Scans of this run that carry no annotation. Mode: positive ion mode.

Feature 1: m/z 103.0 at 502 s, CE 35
60.0 899
81.8 475
84.9 999
90.7 419

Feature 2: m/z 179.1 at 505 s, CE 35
79.0 106
81.1 128
107.1 348
113.0 177
133.0 370
137.1 133
138.1 57
147.1 105
151.1 478
161.1 999

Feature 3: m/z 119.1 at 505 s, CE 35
60.0 999
69.1 542
72.9 78
75.0 719
91.0 751
97.7 55
98.6 221
100.9 492
107.3 213
118.9 71

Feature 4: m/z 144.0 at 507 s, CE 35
84.9 999
98.0 320
99.8 167
101.9 82
126.0 464
127.1 41

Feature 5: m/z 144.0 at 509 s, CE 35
84.4 81
85.0 999
98.0 376
99.9 153
102.0 95
116.0 49
126.0 431
127.1 62

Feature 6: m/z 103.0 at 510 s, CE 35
59.9 999
81.8 650
85.0 860
90.3 137
90.9 452

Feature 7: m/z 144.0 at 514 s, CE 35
84.3 60
84.9 999
98.0 365
99.9 129
101.9 82
126.0 411
127.1 45

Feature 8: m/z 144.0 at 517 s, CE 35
84.1 67
85.0 999
98.0 336
100.0 167
102.0 91
116.0 42
126.0 501
127.2 57

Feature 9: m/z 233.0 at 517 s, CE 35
153.0 246
174.2 94
177.0 55
187.1 43
191.9 999
195.0 50
209.8 275
215.1 87
217.9 170

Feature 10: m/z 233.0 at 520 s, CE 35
153.0 241
171.1 44
174.2 107
177.0 60
187.0 41
191.9 999
195.0 64
209.9 334
215.0 89
218.1 153

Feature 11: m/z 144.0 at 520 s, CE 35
84.9 999
98.0 461
99.9 132
102.0 80
116.1 53
125.9 346

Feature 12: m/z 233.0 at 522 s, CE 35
153.0 265
174.2 74
176.9 52
191.9 999
194.9 57
209.9 331
215.2 63
217.9 175

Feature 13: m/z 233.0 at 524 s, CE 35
153.1 231
174.1 101
177.0 40
191.9 999
195.0 64
209.9 317
215.0 85
218.1 139

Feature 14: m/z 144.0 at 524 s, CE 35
84.8 999
98.0 333
100.0 143
102.0 64
116.0 48
126.0 461
127.1 54

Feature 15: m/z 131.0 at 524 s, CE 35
84.9 999
113.0 83

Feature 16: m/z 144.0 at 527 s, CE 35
84.9 999
97.9 366
100.0 136
101.9 88
116.0 43
126.0 458
127.1 42

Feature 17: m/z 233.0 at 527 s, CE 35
153.1 237
171.2 42
174.3 71
177.0 45
191.9 999
195.0 61
209.9 286
215.1 101
217.9 161

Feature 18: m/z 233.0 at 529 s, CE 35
153.0 301
174.1 111
177.1 55
192.0 999
194.9 70
209.9 350
215.1 85
218.0 164

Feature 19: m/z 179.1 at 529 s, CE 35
79.0 127
81.1 131
107.2 357
113.1 170
133.0 424
135.1 46
137.1 163
137.9 46
147.1 111
151.1 461
161.1 999

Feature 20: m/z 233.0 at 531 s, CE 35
153.0 197
174.2 70
177.0 45
191.9 999
195.0 63
209.9 326
215.0 82
218.0 146

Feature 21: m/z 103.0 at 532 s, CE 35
59.9 951
81.8 736
84.9 999
90.7 601

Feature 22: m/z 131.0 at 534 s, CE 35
84.8 999
113.1 71

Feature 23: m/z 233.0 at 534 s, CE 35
153.1 183
174.1 64
177.1 52
192.0 999
195.0 52
209.9 298
215.1 56
218.0 160

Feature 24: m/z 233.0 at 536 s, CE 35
153.1 181
171.2 100
174.2 78
177.0 59
187.1 66
191.3 208
192.0 999
192.9 123
194.9 87
209.8 371
210.8 52
214.0 70
215.0 146
218.0 175

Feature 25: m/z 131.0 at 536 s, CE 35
84.9 999
113.0 77

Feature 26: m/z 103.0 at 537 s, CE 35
60.0 999
81.9 707
84.9 903
90.8 490

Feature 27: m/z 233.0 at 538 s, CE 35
153.0 166
171.2 100
174.2 86
177.0 55
187.1 51
191.8 999
193.0 116
194.9 65
209.9 288
213.8 72
215.0 133
217.9 148

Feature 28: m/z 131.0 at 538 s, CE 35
84.9 999
110.0 42
112.9 62

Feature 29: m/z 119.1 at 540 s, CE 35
56.9 59
60.0 999
61.1 53
69.1 477
74.9 945
87.0 72
90.9 740
98.5 383
101.0 710
107.4 387
109.9 102

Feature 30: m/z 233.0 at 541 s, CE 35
153.0 227
171.1 143
174.2 104
175.2 43
177.0 53
187.0 79
191.2 172
192.0 999
193.0 130
194.9 75
209.8 327
211.0 45
213.9 102
215.0 181
216.0 47
218.0 159

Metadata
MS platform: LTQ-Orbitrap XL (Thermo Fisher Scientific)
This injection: a blank or control run
Data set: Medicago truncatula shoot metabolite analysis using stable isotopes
